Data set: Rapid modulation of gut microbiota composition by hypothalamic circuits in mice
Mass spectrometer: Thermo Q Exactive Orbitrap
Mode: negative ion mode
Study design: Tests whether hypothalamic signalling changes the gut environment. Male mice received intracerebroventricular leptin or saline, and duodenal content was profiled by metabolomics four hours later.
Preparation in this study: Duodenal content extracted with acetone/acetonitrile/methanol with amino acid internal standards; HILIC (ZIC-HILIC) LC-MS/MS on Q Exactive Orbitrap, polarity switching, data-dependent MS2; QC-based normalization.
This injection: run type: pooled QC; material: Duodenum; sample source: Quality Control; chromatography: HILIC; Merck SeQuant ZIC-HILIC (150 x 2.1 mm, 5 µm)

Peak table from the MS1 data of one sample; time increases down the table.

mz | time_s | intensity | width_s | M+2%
167.0571 | 290 | 1.1e5 | 13 | -
166.0155 | 290 | 1.0e5 | 52 | -
225.0465 | 290 | 1.0e5 | 13 | -
236.0603 | 290 | 9.6e4 | 16 | -
268.0304 | 290 | 9.4e4 | 26 | -
265.0826 | 290 | 9.3e4 | 16 | -
507.2226 | 290 | 9.0e4 | 23 | -
702.3658 | 290 | 8.7e4 | 13 | -
126.0209 | 290 | 7.4e4 | 62 | -
145.0631 | 290 | 5.7e4 | 42 | -
186.0419 | 290 | 5.5e4 | 29 | -
139.0160 | 290 | 5.3e4 | 33 | -
138.8613 | 290 | 5.2e4 | 20 | -
138.9719 | 290 | 5.0e4 | 69 | -
109.0420 | 290 | 3.9e4 | 128 | -
363.1299 | 290 | 3.9e4 | 26 | -
320.9603 | 290 | 3.2e4 | 20 | -
232.0289 | 290 | 3.0e4 | 23 | -
187.9423 | 290 | 2.9e4 | 20 | -
127.0526 | 290 | 2.7e4 | 20 | -
128.9304 | 290 | 2.5e4 | 26 | -
133.0155 | 293 | 5.1e5 | 29 | -
169.0516 | 293 | 4.3e5 | 33 | -
231.9319 | 293 | 3.3e5 | 29 | -
245.9841 | 293 | 2.9e5 | 49 | -
259.0222 | 293 | 2.2e5 | 23 | -
99.0096 | 293 | 2.1e5 | 33 | -
154.9998 | 293 | 1.8e5 | 46 | -
241.0124 | 293 | 1.4e5 | 29 | -
122.9771 | 293 | 1.0e5 | 29 | -
236.0052 | 293 | 9.9e4 | 52 | -
286.0414 | 293 | 9.6e4 | 23 | -
738.5094 | 293 | 9.0e4 | 26 | -
155.8753 | 293 | 8.5e4 | 16 | -
80.9656 | 293 | 8.1e4 | 20 | -
261.0193 | 293 | 7.9e4 | 20 | -
211.0290 | 293 | 7.6e4 | 46 | -
199.0383 | 293 | 7.6e4 | 49 | -
137.0005 | 293 | 7.1e4 | 23 | -
156.0063 | 293 | 6.9e4 | 16 | -
185.0142 | 293 | 6.8e4 | 23 | -
417.1990 | 293 | 6.6e4 | 16 | -
218.0129 | 293 | 6.1e4 | 13 | -
145.0154 | 293 | 5.9e4 | 42 | -
163.9093 | 293 | 5.8e4 | 13 | -
195.0341 | 293 | 5.4e4 | 42 | -
453.1756 | 293 | 5.2e4 | 13 | -
205.0721 | 293 | 5.1e4 | 16 | -
368.1229 | 293 | 5.1e4 | 13 | -
160.0627 | 293 | 4.8e4 | 56 | -
158.0106 | 293 | 4.5e4 | 56 | -
168.0160 | 293 | 4.4e4 | 20 | -
91.0153 | 293 | 4.1e4 | 111 | -
115.0413 | 293 | 4.0e4 | 42 | -
163.0161 | 293 | 4.0e4 | 95 | -
187.8616 | 293 | 3.7e4 | 13 | -
339.2001 | 293 | 3.2e4 | 46 | -
281.0904 | 293 | 3.1e4 | 13 | -
247.0399 | 293 | 3.1e4 | 29 | -
129.9375 | 293 | 2.7e4 | 23 | -
447.2237 | 293 | 2.6e4 | 23 | -
128.0115 | 293 | 2.4e4 | 42 | -
134.8663 | 296 | 5.9e5 | 26 | -
175.0257 | 296 | 3.6e5 | 46 | -
160.8431 | 296 | 3.4e5 | 16 | -
245.1143 | 296 | 3.3e5 | 16 | -
207.0515 | 296 | 3.2e5 | 20 | -
440.1695 | 296 | 2.7e5 | 10 | -
136.8644 | 296 | 2.7e5 | 23 | -
162.8403 | 296 | 2.7e5 | 16 | -
411.1081 | 296 | 2.4e5 | 13 | -
375.1316 | 296 | 2.1e5 | 16 | -
96.0099 | 296 | 1.9e5 | 69 | -
237.0255 | 296 | 1.8e5 | 52 | -
90.9814 | 296 | 1.6e5 | 20 | -
530.2788 | 296 | 1.5e5 | 16 | -
225.0077 | 296 | 1.5e5 | 23 | -
142.9998 | 296 | 1.5e5 | 20 | -
467.1886 | 296 | 1.5e5 | 13 | -
255.0885 | 296 | 1.4e5 | 16 | -
211.0021 | 296 | 1.3e5 | 26 | -
201.0541 | 296 | 1.3e5 | 20 | -
556.3322 | 296 | 1.2e5 | 29 | -
191.0204 | 296 | 1.1e5 | 33 | -
150.0499 | 296 | 9.3e4 | 43 | -
159.0311 | 296 | 9.2e4 | 23 | -
208.9860 | 296 | 8.4e4 | 33 | -
164.8372 | 296 | 8.4e4 | 13 | -
139.0049 | 296 | 8.4e4 | 59 | -
189.0414 | 296 | 8.3e4 | 23 | -
72.9932 | 296 | 7.9e4 | 56 | -
577.1595 | 296 | 7.0e4 | 16 | -
392.1748 | 296 | 7.0e4 | 16 | -
255.0723 | 296 | 6.7e4 | 26 | -
243.0092 | 296 | 6.5e4 | 59 | -
265.1475 | 296 | 6.5e4 | 29 | -
191.9948 | 296 | 6.3e4 | 213 | -
305.0126 | 296 | 6.3e4 | 46 | -
140.9875 | 296 | 5.5e4 | 62 | -
189.0048 | 296 | 5.4e4 | 23 | -
308.1096 | 296 | 5.3e4 | 13 | -
153.0237 | 296 | 5.2e4 | 16 | -
126.9543 | 296 | 5.0e4 | 20 | -
88.9886 | 296 | 4.9e4 | 23 | -
160.8981 | 296 | 4.9e4 | 39 | -
152.9874 | 296 | 4.7e4 | 39 | -
238.0206 | 296 | 4.5e4 | 30 | -
128.9609 | 296 | 4.3e4 | 39 | -
228.9021 | 296 | 4.3e4 | 134 | -
165.0204 | 296 | 4.1e4 | 42 | -
136.9925 | 296 | 4.1e4 | 33 | -
136.0164 | 296 | 4.0e4 | 16 | -
173.0475 | 296 | 3.9e4 | 111 | -
146.0372 | 296 | 3.8e4 | 56 | -
501.2308 | 296 | 3.8e4 | 13 | -
158.9921 | 296 | 3.7e4 | 75 | -
525.2694 | 296 | 3.5e4 | 23 | -
221.0016 | 296 | 2.9e4 | 26 | -
291.0984 | 299 | 7.0e5 | 16 | -
182.9980 | 299 | 2.9e5 | 128 | -
111.0101 | 299 | 1.5e5 | 52 | -
392.1389 | 299 | 9.2e4 | 20 | -
327.0758 | 299 | 8.1e4 | 13 | -
204.0704 | 299 | 7.7e4 | 43 | -
182.9229 | 299 | 6.9e4 | 79 | -
330.1307 | 299 | 5.9e4 | 26 | -
467.3018 | 299 | 5.1e4 | 118 | -
297.0463 | 299 | 4.0e4 | 20 | -
239.0601 | 299 | 4.0e4 | 16 | -
90.0103 | 299 | 2.4e4 | 23 | -
127.0414 | 299 | 2.0e4 | 20 | -
756.3421 | 303 | 3.6e5 | 16 | -
333.0940 | 303 | 3.1e5 | 16 | -
61.9863 | 303 | 1.4e5 | 20 | -
539.1806 | 303 | 1.1e5 | 23 | -
714.5093 | 303 | 5.9e4 | 33 | -
212.9997 | 303 | 5.5e4 | 49 | -
357.0554 | 306 | 4.1e5 | 16 | -
151.0331 | 306 | 3.9e5 | 23 | -
349.0892 | 306 | 3.7e5 | 16 | -
371.0056 | 306 | 1.9e5 | 13 | -
257.0525 | 306 | 1.6e5 | 20 | -
373.0027 | 306 | 1.6e5 | 13 | -
200.0569 | 306 | 1.3e5 | 16 | -
85.0299 | 306 | 1.3e5 | 52 | -
390.0980 | 306 | 1.3e5 | 16 | -
183.0051 | 306 | 1.2e5 | 16 | -
110.0260 | 306 | 9.1e4 | 23 | -
278.9693 | 306 | 8.8e4 | 13 | -
151.0173 | 306 | 8.3e4 | 13 | -
150.9763 | 306 | 7.1e4 | 13 | -
140.0365 | 306 | 6.6e4 | 75 | -
244.0593 | 306 | 5.6e4 | 16 | -
88.0045 | 306 | 5.6e4 | 69 | -
175.0143 | 306 | 5.2e4 | 30 | -
302.0455 | 306 | 5.2e4 | 13 | -
84.2643 | 306 | 4.3e4 | 13 | -
162.0319 | 306 | 3.5e4 | 88 | -
127.9405 | 306 | 3.1e4 | 56 | -
187.0037 | 309 | 2.6e5 | 16 | -
664.3028 | 309 | 1.7e5 | 16 | -
197.0322 | 309 | 1.5e5 | 20 | -
189.0004 | 309 | 1.1e5 | 16 | -
108.0214 | 309 | 1.0e5 | 13 | -
265.0187 | 309 | 9.7e4 | 13 | -
126.0322 | 309 | 7.8e4 | 69 | -
362.1028 | 309 | 6.5e4 | 23 | -
183.0553 | 309 | 6.1e4 | 39 | -
188.0108 | 309 | 3.6e4 | 46 | -
229.0098 | 313 | 8.7e4 | 33 | -
158.0469 | 313 | 7.9e4 | 13 | -
244.9855 | 313 | 5.5e4 | 66 | -
74.0377 | 313 | 5.4e4 | 13 | -
229.0875 | 313 | 3.7e4 | 252 | -
150.9990 | 316 | 2.7e5 | 46 | -
228.9825 | 316 | 1.9e5 | 226 | -
90.9996 | 316 | 1.3e5 | 53 | -
144.1041 | 316 | 8.6e4 | 13 | -
269.0448 | 316 | 3.9e4 | 13 | -
180.0344 | 316 | 2.9e4 | 53 | -
514.3008 | 319 | 7.3e5 | 39 | -
132.8690 | 319 | 5.5e5 | 10 | -
90.9806 | 319 | 1.4e5 | 62 | -
236.0528 | 319 | 6.9e4 | 13 | -
155.0473 | 319 | 5.9e4 | 16 | -
447.1344 | 319 | 5.3e4 | 20 | -
163.0622 | 322 | 1.9e5 | 17 | -
193.0183 | 322 | 3.9e4 | 36 | -
138.8613 | 322 | 3.7e4 | 13 | -
71.7951 | 322 | 3.1e4 | 39 | -
145.0153 | 326 | 4.8e5 | 13 | -
706.3133 | 326 | 1.0e5 | 43 | -
514.3808 | 326 | 4.3e4 | 39 | -
461.1085 | 326 | 3.8e4 | 13 | -
277.9977 | 326 | 3.2e4 | 29 | -
239.9974 | 329 | 8.8e4 | 33 | -
185.0573 | 332 | 5.0e4 | 20 | -
350.1284 | 332 | 3.2e4 | 26 | -
515.3029 | 336 | 4.8e5 | 20 | -
514.3169 | 336 | 4.2e5 | 46 | -
